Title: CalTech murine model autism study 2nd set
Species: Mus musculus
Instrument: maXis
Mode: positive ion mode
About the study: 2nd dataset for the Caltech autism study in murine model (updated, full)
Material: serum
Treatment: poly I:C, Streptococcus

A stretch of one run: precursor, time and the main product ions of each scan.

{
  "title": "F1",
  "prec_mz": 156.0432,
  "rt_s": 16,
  "msms": [[80.949,5],[96.923,5],[110.062,10],[111.056,7],[130.051,10],[131.994,6],[137.049,9],[151.001,8],[156.042,100]]
}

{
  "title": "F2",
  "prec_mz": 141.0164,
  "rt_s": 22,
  "msms": [[74.951,6],[95.060,8],[98.984,10],[113.961,7],[115.977,3],[128.950,3],[141.017,100]]
}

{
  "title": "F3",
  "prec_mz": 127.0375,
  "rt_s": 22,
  "msms": [[84.957,6],[101.032,9],[109.029,7],[124.034,31],[127.037,100]]
}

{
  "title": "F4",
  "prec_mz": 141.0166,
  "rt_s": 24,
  "msms": [[81.017,5],[90.949,5],[113.961,6],[131.977,7],[141.015,100]]
}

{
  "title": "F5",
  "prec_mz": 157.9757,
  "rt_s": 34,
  "msms": [[97.965,100],[111.970,46],[113.966,93],[115.083,39],[115.979,54],[126.994,41],[132.083,37],[139.010,46],[141.958,87],[146.961,36]]
}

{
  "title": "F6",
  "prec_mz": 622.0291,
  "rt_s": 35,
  "msms": [[243.946,7],[267.943,11],[291.936,4],[403.789,5],[415.975,6],[475.984,6],[477.992,9],[525.974,5],[540.003,14],[622.030,100]]
}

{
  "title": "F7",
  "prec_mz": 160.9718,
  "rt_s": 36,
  "msms": [[97.968,43],[98.124,33],[113.964,82],[115.057,18],[131.973,50],[133.973,19],[141.961,100],[143.070,26],[143.995,24],[159.068,34]]
}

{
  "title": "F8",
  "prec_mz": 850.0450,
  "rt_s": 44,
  "msms": [[452.887,8],[513.725,10],[543.924,9],[556.646,8],[572.355,8],[675.970,8],[695.988,9],[808.000,100],[809.012,15],[850.043,41]]
}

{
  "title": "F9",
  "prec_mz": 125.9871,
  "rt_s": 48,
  "msms": [[84.960,100],[99.006,20],[102.972,14],[103.972,11],[124.022,8],[125.986,11]]
}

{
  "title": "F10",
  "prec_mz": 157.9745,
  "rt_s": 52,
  "msms": [[97.971,100],[113.967,69],[115.057,47],[117.060,31],[118.946,51],[131.975,41],[132.077,33],[141.960,59],[146.962,57],[154.988,42]]
}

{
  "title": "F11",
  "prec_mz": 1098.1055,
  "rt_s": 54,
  "msms": [[160.076,73],[161.079,8],[177.057,1],[177.103,100],[178.107,11],[922.014,3]]
}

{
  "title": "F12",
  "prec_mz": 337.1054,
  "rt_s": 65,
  "msms": [[148.994,15],[160.078,32],[211.924,11],[228.939,15],[237.023,13],[241.009,10],[252.946,11],[331.218,10],[335.229,9],[337.109,100]]
}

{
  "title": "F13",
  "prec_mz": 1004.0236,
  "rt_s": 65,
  "msms": [[83.021,7],[341.931,8],[428.455,12],[698.628,7],[745.734,8],[760.719,7],[860.253,7],[943.989,100],[944.945,10],[945.021,12]]
}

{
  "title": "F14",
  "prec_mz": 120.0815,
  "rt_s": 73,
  "msms": [[119.085,9],[119.946,5],[120.012,23],[120.048,6],[120.080,100]]
}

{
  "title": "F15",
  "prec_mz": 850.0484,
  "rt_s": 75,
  "msms": [[401.915,8],[431.965,8],[637.333,8],[641.439,8],[675.986,12],[699.728,9],[706.265,8],[807.906,13],[808.000,100],[850.046,41]]
}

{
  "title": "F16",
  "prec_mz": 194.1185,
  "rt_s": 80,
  "msms": [[74.953,8],[107.966,6],[130.004,6],[135.003,6],[135.042,43],[136.046,5],[148.991,5],[161.048,7],[164.988,4],[194.120,100]]
}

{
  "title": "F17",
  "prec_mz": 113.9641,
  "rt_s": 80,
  "msms": [[90.947,100],[92.946,20],[98.033,16],[100.943,42],[102.995,43],[113.963,79]]
}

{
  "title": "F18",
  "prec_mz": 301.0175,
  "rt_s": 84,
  "msms": [[146.069,9],[169.068,17],[185.084,28],[186.092,62],[187.096,11],[221.059,100],[222.060,18],[223.059,10],[273.164,8],[301.018,22]]
}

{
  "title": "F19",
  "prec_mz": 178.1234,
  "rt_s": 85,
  "msms": [[114.086,19],[119.047,15],[125.066,15],[130.067,13],[144.007,14],[150.017,14],[158.956,13],[160.041,16],[160.080,20],[178.125,100]]
}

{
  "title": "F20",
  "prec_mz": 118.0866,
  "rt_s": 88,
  "msms": [[99.046,10],[118.088,100]]
}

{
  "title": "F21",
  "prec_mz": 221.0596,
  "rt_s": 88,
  "msms": [[159.967,10],[166.090,10],[185.083,21],[186.091,31],[192.084,11],[202.071,10],[202.145,12],[208.089,20],[216.978,10],[221.062,100]]
}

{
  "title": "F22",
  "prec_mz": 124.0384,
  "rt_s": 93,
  "msms": [[97.988,7],[124.041,100]]
}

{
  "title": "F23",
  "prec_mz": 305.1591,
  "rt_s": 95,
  "msms": [[128.989,6],[133.043,10],[141.958,7],[157.071,7],[164.110,6],[231.017,7],[242.083,6],[263.032,6],[303.198,6],[305.158,100]]
}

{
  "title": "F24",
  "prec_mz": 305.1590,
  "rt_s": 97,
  "msms": [[146.973,14],[147.036,12],[149.021,16],[196.959,12],[199.076,15],[206.027,12],[283.032,13],[286.114,13],[288.132,12],[305.160,100]]
}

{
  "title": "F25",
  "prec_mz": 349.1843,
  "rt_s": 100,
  "msms": [[149.012,7],[153.057,18],[173.045,9],[185.083,10],[324.972,7],[326.986,8],[331.139,8],[336.959,8],[347.178,12],[349.185,100]]
}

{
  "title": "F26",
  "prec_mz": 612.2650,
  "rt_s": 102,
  "msms": [[120.084,12],[129.104,10],[252.085,9],[573.761,10],[578.210,9],[579.197,9],[584.540,37],[584.869,11],[585.212,12],[612.269,100]]
}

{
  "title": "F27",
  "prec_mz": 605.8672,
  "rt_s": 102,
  "msms": [[159.074,15],[188.064,15],[246.156,25],[473.887,12],[483.998,14],[555.149,12],[570.669,12],[579.214,100],[579.548,89],[579.881,56]]
}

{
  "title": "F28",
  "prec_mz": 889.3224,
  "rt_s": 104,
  "msms": [[141.071,14],[182.089,13],[187.074,11],[286.105,14],[849.343,100],[849.845,89],[850.353,26],[850.863,17],[874.422,15],[875.425,11]]
}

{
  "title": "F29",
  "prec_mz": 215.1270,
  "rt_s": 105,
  "msms": [[126.970,11],[143.999,10],[149.945,23],[169.040,12],[172.953,14],[188.922,10],[190.994,19],[193.065,9],[196.093,9],[215.128,100]]
}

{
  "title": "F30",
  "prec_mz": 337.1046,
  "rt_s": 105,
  "msms": [[115.054,11],[197.978,15],[213.113,10],[237.073,10],[255.992,16],[269.035,10],[296.194,10],[314.935,13],[324.045,10],[337.108,100]]
}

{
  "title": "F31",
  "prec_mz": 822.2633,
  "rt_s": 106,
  "msms": [[187.070,19],[302.100,15],[417.132,16],[718.324,22],[740.300,12],[771.800,17],[782.287,87],[782.786,100],[783.285,45],[783.795,12]]
}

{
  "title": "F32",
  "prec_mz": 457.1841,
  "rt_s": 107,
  "msms": [[244.120,6],[264.030,5],[288.006,7],[328.980,6],[373.220,6],[387.656,6],[405.900,6],[408.883,6],[445.046,5],[457.183,100]]
}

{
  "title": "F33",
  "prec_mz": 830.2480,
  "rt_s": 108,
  "msms": [[304.116,21],[401.145,23],[475.168,17],[662.175,20],[682.410,19],[790.258,100],[790.780,36],[791.273,29],[791.770,23],[821.382,18]]
}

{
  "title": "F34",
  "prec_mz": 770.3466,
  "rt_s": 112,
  "msms": [[175.111,34],[176.112,14],[199.072,23],[290.140,15],[349.681,18],[396.066,14],[434.053,15],[461.902,14],[634.640,14],[770.351,100]]
}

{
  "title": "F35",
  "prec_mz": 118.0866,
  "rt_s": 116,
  "msms": [[99.945,8],[118.087,100]]
}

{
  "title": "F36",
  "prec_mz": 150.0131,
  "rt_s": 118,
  "msms": [[89.063,10],[99.081,9],[121.063,10],[124.037,12],[132.005,9],[132.085,9],[137.034,11],[139.028,14],[146.089,7],[150.015,100]]
}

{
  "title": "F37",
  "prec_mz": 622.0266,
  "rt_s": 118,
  "msms": [[158.121,6],[354.944,6],[477.995,6],[502.252,6],[523.186,6],[540.002,10],[541.005,10],[603.801,7],[619.152,6],[622.026,100]]
}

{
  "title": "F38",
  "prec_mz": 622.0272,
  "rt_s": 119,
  "msms": [[211.078,5],[287.947,7],[331.957,6],[441.210,6],[457.919,6],[540.005,10],[544.931,6],[586.818,6],[605.337,9],[622.030,100]]
}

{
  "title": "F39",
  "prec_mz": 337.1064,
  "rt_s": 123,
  "msms": [[164.984,9],[191.022,9],[192.842,9],[224.951,8],[255.068,9],[266.104,9],[301.002,9],[335.141,10],[335.279,10],[337.102,100]]
}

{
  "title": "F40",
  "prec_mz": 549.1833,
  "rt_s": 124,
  "msms": [[282.993,2],[386.072,2],[513.204,6],[515.212,3],[526.985,5],[539.001,3],[545.798,6],[546.575,2],[547.018,2],[549.185,100]]
}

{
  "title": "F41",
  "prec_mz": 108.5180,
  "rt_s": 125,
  "msms": [[78.002,59],[87.005,57],[96.012,100],[98.012,57]]
}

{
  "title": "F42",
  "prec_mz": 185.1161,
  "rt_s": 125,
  "msms": [[102.093,9],[117.972,5],[145.105,14],[161.965,4],[163.116,9],[164.062,4],[179.979,7],[181.081,5],[181.941,5],[185.114,100]]
}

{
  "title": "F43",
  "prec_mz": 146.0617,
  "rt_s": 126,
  "msms": [[77.039,12],[84.962,8],[104.009,18],[118.064,49],[122.018,18],[123.041,16],[128.947,8],[146.060,100]]
}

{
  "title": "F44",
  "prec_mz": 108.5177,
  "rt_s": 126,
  "msms": [[77.005,41],[78.001,40],[83.992,24],[86.004,28],[87.005,100],[96.011,95],[99.007,29]]
}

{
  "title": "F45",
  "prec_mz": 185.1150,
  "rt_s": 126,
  "msms": [[143.957,12],[153.069,7],[159.000,8],[161.968,8],[162.002,8],[163.115,26],[170.057,8],[177.978,13],[181.953,15],[185.115,100]]
}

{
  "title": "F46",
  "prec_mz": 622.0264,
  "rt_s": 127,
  "msms": [[243.945,7],[245.937,11],[248.929,7],[321.098,8],[393.972,7],[446.955,7],[558.024,8],[597.289,7],[597.791,12],[622.031,100]]
}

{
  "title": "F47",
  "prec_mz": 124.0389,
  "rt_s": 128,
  "msms": [[84.959,9],[113.965,10],[120.984,9],[124.042,100]]
}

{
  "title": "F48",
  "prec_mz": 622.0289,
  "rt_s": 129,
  "msms": [[269.942,7],[311.946,7],[320.930,7],[329.962,9],[494.010,8],[587.264,9],[611.368,12],[619.316,14],[619.867,8],[622.029,100]]
}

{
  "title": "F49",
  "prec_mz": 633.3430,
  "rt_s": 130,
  "msms": [[133.086,15],[239.152,5],[622.353,16],[622.852,16],[623.349,6],[630.329,23],[630.840,23],[631.359,11],[631.836,6],[633.341,100]]
}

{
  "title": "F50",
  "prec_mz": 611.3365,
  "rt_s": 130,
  "msms": [[89.064,53],[111.044,50],[133.087,79],[177.120,44],[567.333,39],[600.346,78],[600.845,47],[608.316,100],[608.820,83],[609.333,45]]
}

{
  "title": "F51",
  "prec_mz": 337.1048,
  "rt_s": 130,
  "msms": [[81.032,10],[178.982,8],[196.925,12],[197.096,10],[216.032,10],[229.001,14],[237.040,14],[319.148,8],[331.207,16],[337.104,100]]
}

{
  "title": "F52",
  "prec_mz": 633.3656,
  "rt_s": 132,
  "msms": [[89.062,50],[133.090,100],[155.070,36],[177.110,40],[239.151,33],[491.297,20],[622.356,37],[630.327,58],[630.858,37],[631.349,36]]
}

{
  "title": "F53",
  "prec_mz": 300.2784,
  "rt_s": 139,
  "msms": [[126.067,16],[129.068,14],[140.143,36],[191.105,15],[212.949,20],[261.182,21],[275.126,15],[283.258,17],[297.897,22],[300.279,100]]
}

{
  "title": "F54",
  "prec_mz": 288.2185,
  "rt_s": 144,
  "msms": [[85.031,20],[135.116,10],[167.147,8],[182.010,13],[187.113,10],[201.990,11],[226.931,8],[247.025,9],[268.247,9],[288.219,100]]
}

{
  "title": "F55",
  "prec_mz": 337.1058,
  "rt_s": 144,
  "msms": [[146.062,10],[265.085,7],[282.183,11],[296.123,9],[299.235,8],[302.165,9],[319.284,8],[334.010,8],[335.233,100],[337.107,72]]
}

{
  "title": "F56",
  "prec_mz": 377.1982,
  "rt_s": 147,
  "msms": [[118.008,13],[135.081,46],[149.055,7],[192.108,6],[207.011,7],[209.117,100],[210.121,7],[229.001,9],[243.000,6],[259.988,6]]
}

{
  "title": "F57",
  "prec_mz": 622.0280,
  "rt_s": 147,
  "msms": [[104.053,7],[130.111,6],[267.188,8],[290.923,6],[349.941,6],[477.998,7],[496.277,7],[540.010,10],[547.015,7],[622.028,100]]
}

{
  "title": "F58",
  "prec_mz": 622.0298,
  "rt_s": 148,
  "msms": [[121.068,6],[223.120,7],[247.932,6],[389.976,6],[416.972,6],[475.987,13],[478.438,6],[558.004,6],[613.856,11],[622.028,100]]
}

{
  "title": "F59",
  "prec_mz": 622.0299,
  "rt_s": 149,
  "msms": [[129.109,7],[196.969,8],[227.924,12],[227.990,7],[265.950,10],[373.957,8],[455.994,10],[540.002,7],[615.346,8],[622.031,100]]
}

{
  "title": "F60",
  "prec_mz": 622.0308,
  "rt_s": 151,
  "msms": [[154.116,5],[204.025,5],[212.919,7],[244.910,6],[247.926,5],[259.038,6],[287.953,13],[331.960,6],[540.009,7],[622.028,100]]
}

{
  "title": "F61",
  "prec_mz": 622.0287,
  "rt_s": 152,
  "msms": [[245.947,6],[413.162,6],[463.529,6],[475.993,8],[540.004,9],[548.303,6],[578.459,7],[610.314,6],[611.303,6],[622.026,100]]
}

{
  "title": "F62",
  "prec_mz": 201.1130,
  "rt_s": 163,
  "msms": [[99.046,18],[107.056,5],[127.039,100],[158.960,6],[176.973,8],[177.974,3],[183.079,5],[183.103,43],[184.104,4],[201.112,9]]
}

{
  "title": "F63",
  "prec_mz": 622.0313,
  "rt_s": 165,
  "msms": [[204.088,7],[229.118,7],[249.991,6],[311.958,7],[413.979,6],[441.919,6],[455.999,11],[476.009,6],[478.000,10],[622.034,100]]
}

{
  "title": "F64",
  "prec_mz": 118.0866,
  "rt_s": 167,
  "msms": [[103.959,8],[118.088,100]]
}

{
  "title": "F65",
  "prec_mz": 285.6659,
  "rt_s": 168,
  "msms": [[210.145,15],[224.124,100],[233.129,26],[252.105,17],[257.718,17],[260.144,26],[263.099,15],[263.154,17],[272.134,26],[274.155,26]]
}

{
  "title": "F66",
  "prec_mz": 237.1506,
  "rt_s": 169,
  "msms": [[123.086,8],[130.980,10],[135.034,8],[135.082,32],[163.158,12],[177.094,12],[181.088,100],[182.091,10],[183.153,11],[237.151,35]]
}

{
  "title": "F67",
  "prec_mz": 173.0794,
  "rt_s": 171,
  "msms": [[79.020,21],[122.018,32],[125.987,22],[128.987,26],[130.931,21],[131.999,36],[149.938,40],[150.013,48],[154.941,25],[173.079,100]]
}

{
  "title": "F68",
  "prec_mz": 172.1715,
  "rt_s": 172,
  "msms": [[116.003,5],[125.988,6],[126.952,5],[126.966,7],[150.014,28],[155.094,5],[155.975,5],[160.034,10],[167.951,4],[172.171,100]]
}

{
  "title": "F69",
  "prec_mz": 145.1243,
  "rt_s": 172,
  "msms": [[96.999,7],[100.968,6],[117.094,6],[121.969,5],[122.021,20],[128.936,5],[145.126,100]]
}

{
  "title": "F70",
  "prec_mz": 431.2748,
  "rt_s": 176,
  "msms": [[133.065,12],[147.080,7],[181.127,8],[204.112,7],[205.008,8],[282.781,7],[331.088,12],[387.889,7],[395.092,8],[431.280,100]]
}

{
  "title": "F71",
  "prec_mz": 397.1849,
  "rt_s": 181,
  "msms": [[163.026,6],[237.961,6],[265.992,8],[276.217,10],[310.139,7],[311.142,8],[323.093,9],[343.976,7],[383.442,8],[397.182,100]]
}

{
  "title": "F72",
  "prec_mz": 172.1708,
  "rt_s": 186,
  "msms": [[113.092,12],[125.963,14],[135.048,12],[149.936,10],[150.015,26],[153.955,10],[154.971,10],[166.007,22],[170.010,11],[172.172,100]]
}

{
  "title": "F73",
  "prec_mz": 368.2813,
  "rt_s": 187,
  "msms": [[85.027,21],[97.105,14],[133.102,12],[162.114,18],[178.963,13],[263.081,13],[291.117,12],[366.243,20],[366.282,12],[368.280,100]]
}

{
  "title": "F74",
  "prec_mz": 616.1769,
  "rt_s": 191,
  "msms": [[496.162,4],[497.147,6],[498.154,25],[499.160,13],[555.151,3],[557.164,32],[558.168,13],[559.179,5],[614.176,12],[616.178,100]]
}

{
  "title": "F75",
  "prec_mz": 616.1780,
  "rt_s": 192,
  "msms": [[317.089,3],[483.127,6],[497.140,11],[498.151,27],[499.155,8],[557.164,56],[558.164,20],[559.166,7],[614.181,10],[616.175,100]]
}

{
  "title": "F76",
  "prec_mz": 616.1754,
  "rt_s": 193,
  "msms": [[401.267,3],[497.143,12],[498.149,33],[499.149,13],[556.166,5],[557.090,3],[557.161,39],[558.166,19],[614.186,11],[616.176,100]]
}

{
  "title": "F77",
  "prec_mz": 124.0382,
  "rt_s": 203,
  "msms": [[123.055,25],[123.094,5],[124.011,10],[124.040,100],[124.088,20]]
}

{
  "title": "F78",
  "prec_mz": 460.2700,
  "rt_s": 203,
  "msms": [[119.085,100],[120.088,16],[129.055,15],[135.084,32],[149.131,13],[411.062,13],[415.209,27],[416.211,43],[422.110,15],[460.273,36]]
}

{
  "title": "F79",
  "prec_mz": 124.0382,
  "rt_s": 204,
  "msms": [[111.996,10],[115.963,12],[124.040,100]]
}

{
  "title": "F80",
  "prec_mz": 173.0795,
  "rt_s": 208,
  "msms": [[112.953,13],[125.967,10],[131.933,15],[132.010,13],[132.107,10],[150.014,18],[151.939,10],[153.962,14],[155.976,8],[173.078,100]]
}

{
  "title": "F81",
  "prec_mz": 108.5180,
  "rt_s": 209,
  "msms": [[87.004,100],[89.002,61],[96.009,57],[99.952,43],[104.036,22]]
}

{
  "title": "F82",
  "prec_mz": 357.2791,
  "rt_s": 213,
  "msms": [[81.071,17],[109.102,14],[133.100,18],[135.120,27],[149.135,17],[175.147,14],[215.179,18],[243.219,14],[269.040,15],[357.283,100]]
}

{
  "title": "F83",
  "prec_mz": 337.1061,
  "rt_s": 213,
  "msms": [[125.000,8],[186.831,8],[209.020,8],[212.842,9],[250.951,11],[252.836,8],[253.138,10],[287.919,14],[292.979,11],[337.106,100]]
}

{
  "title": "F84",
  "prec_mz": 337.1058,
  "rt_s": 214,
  "msms": [[164.994,12],[178.028,16],[205.947,12],[223.030,14],[246.033,15],[259.031,14],[283.917,12],[310.173,12],[318.053,12],[337.103,100]]
}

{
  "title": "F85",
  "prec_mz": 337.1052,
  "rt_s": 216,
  "msms": [[170.968,9],[208.159,11],[255.030,9],[281.140,8],[284.020,8],[302.909,10],[304.991,10],[335.187,10],[335.215,14],[337.109,100]]
}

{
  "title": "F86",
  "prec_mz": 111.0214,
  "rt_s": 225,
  "msms": [[78.999,48],[86.990,29],[87.010,46],[96.008,22],[97.011,91],[100.013,47],[106.019,100],[109.011,18],[109.030,33],[111.017,46]]
}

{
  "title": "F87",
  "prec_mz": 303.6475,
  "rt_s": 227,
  "msms": [[166.062,68],[184.075,75],[196.989,53],[200.976,49],[216.975,56],[240.100,100],[240.269,68],[243.113,66],[245.121,49],[284.295,47]]
}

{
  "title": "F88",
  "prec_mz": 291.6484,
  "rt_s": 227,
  "msms": [[79.056,100],[86.101,33],[160.016,30],[162.951,35],[184.071,33],[210.968,51],[216.987,46],[221.106,32],[269.143,36],[271.123,40]]
}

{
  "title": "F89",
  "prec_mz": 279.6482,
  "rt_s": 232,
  "msms": [[86.097,46],[104.109,38],[131.001,20],[149.015,18],[167.046,20],[184.073,100],[198.966,24],[228.973,34],[240.096,24],[254.993,26]]
}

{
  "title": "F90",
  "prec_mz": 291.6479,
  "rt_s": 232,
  "msms": [[104.108,58],[125.002,32],[136.934,51],[159.012,20],[184.074,100],[198.967,28],[217.982,21],[228.978,22],[240.104,43],[283.134,27]]
}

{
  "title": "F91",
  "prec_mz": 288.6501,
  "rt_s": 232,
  "msms": [[123.122,20],[125.002,29],[131.000,21],[154.939,20],[174.030,18],[180.957,20],[184.073,100],[240.101,82],[258.117,27],[287.141,30]]
}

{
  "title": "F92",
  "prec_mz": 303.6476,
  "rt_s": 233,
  "msms": [[104.105,18],[125.000,26],[184.074,100],[185.029,13],[240.100,19],[244.026,21],[280.151,19],[289.153,14],[291.212,17],[294.681,13]]
}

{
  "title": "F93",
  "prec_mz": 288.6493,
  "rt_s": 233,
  "msms": [[86.094,22],[93.068,19],[104.107,34],[112.989,19],[118.922,30],[150.040,19],[163.154,18],[184.076,100],[240.102,47],[287.131,24]]
}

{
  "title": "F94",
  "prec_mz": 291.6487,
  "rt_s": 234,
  "msms": [[99.082,19],[119.096,20],[139.035,26],[149.023,22],[180.186,22],[180.955,20],[184.075,100],[188.025,22],[216.981,25],[240.111,19]]
}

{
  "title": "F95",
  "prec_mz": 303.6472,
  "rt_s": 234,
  "msms": [[104.108,69],[118.919,18],[142.978,18],[169.011,20],[184.074,100],[190.965,24],[210.954,18],[212.236,23],[228.980,25],[254.996,23]]
}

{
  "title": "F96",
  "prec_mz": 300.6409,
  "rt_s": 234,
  "msms": [[86.096,69],[125.005,83],[159.010,77],[162.951,56],[183.042,100],[184.072,62],[240.097,92],[255.007,94],[267.918,67],[299.127,58]]
}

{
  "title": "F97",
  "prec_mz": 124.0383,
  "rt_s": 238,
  "msms": [[97.097,5],[115.963,13],[124.038,100]]
}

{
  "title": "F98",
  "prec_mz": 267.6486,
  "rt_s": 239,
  "msms": [[125.001,14],[136.933,18],[172.954,14],[181.027,31],[184.073,88],[220.910,13],[228.981,15],[240.103,100],[243.925,13],[257.997,12]]
}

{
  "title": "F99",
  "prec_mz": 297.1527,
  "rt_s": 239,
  "msms": [[85.103,10],[184.071,18],[220.039,9],[240.101,100],[241.107,9],[251.909,9],[255.994,13],[274.023,10],[279.231,21],[284.142,19]]
}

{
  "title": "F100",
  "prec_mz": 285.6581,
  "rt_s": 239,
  "msms": [[95.068,27],[149.014,32],[184.072,83],[240.097,79],[241.098,31],[243.132,35],[257.870,30],[258.042,27],[267.844,29],[277.157,100]]
}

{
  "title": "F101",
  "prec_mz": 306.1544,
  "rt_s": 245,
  "msms": [[153.160,35],[180.956,45],[184.075,100],[239.232,36],[240.099,80],[272.992,39],[277.160,52],[286.162,38],[295.169,36],[296.143,75]]
}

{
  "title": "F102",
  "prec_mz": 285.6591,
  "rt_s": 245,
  "msms": [[86.097,38],[184.071,67],[198.969,30],[210.971,51],[226.216,100],[233.902,38],[259.130,30],[265.136,31],[276.873,30],[277.158,44]]
}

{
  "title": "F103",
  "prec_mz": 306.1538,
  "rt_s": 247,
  "msms": [[104.106,73],[123.120,35],[180.957,39],[184.076,92],[216.981,69],[224.095,39],[239.241,70],[240.095,50],[277.156,100],[293.145,50]]
}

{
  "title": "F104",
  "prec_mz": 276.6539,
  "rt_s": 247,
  "msms": [[86.100,37],[125.005,37],[158.042,35],[180.882,51],[180.954,34],[184.074,100],[206.909,30],[215.945,35],[225.987,30],[240.109,52]]
}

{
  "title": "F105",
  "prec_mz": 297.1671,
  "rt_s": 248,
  "msms": [[85.104,30],[95.087,41],[188.926,30],[239.238,76],[239.991,30],[240.096,93],[256.004,100],[274.012,34],[275.130,30],[293.144,69]]
}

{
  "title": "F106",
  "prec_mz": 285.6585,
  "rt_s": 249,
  "msms": [[104.108,65],[111.122,36],[112.990,58],[149.013,39],[184.077,96],[198.965,54],[199.976,39],[228.985,85],[276.863,67],[277.154,100]]
}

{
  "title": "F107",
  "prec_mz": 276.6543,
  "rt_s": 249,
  "msms": [[104.111,88],[184.075,83],[209.945,88],[210.969,85],[221.120,90],[228.981,93],[254.993,88],[256.000,83],[268.149,73],[268.166,100]]
}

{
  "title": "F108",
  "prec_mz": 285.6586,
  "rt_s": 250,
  "msms": [[104.109,15],[140.901,17],[184.070,23],[226.215,17],[255.000,16],[261.891,19],[268.156,28],[269.921,18],[276.780,16],[277.155,100]]
}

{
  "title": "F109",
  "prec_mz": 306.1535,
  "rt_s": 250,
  "msms": [[97.100,27],[104.107,57],[145.014,26],[167.022,28],[184.074,33],[240.105,30],[260.020,28],[268.008,33],[277.156,100],[286.171,39]]
}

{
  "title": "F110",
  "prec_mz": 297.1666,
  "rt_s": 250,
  "msms": [[85.104,52],[95.083,55],[157.866,60],[159.025,83],[184.076,52],[198.089,58],[199.935,56],[239.237,100],[240.098,86],[293.145,55]]
}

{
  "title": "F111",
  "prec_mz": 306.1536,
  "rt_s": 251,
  "msms": [[104.108,32],[152.939,34],[166.997,35],[184.075,100],[210.929,32],[216.982,53],[228.983,60],[258.006,45],[284.024,33],[295.148,32]]
}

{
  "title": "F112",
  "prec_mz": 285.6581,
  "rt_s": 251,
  "msms": [[88.077,35],[136.933,34],[149.023,34],[167.045,40],[228.891,34],[243.291,41],[263.852,36],[268.153,35],[277.157,100],[279.910,64]]
}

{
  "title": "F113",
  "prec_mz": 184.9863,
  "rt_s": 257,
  "msms": [[114.955,12],[117.979,21],[118.970,13],[140.996,29],[143.959,21],[161.970,100],[178.962,15],[179.981,62],[181.973,15],[184.989,23]]
}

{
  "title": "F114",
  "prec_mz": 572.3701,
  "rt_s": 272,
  "msms": [[104.106,24],[125.003,11],[184.076,60],[185.077,7],[211.025,6],[296.006,7],[509.858,6],[511.276,6],[554.367,7],[572.378,100]]
}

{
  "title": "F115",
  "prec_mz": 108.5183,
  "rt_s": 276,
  "msms": [[87.005,100],[96.011,26],[97.011,29],[98.007,35]]
}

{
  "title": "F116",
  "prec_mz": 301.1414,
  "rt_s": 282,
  "msms": [[135.119,7],[171.003,7],[235.894,7],[253.900,6],[255.986,8],[267.227,7],[269.062,6],[276.984,11],[298.858,7],[301.145,100]]
}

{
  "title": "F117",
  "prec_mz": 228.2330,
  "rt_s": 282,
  "msms": [[88.074,14],[107.086,10],[118.941,10],[119.972,10],[134.000,11],[163.941,25],[181.969,17],[186.980,34],[206.981,13],[228.235,100]]
}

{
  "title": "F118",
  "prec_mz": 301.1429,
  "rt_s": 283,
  "msms": [[91.059,6],[199.243,8],[200.241,5],[233.894,6],[242.945,6],[245.078,8],[260.958,5],[266.968,5],[282.246,14],[301.139,100]]
}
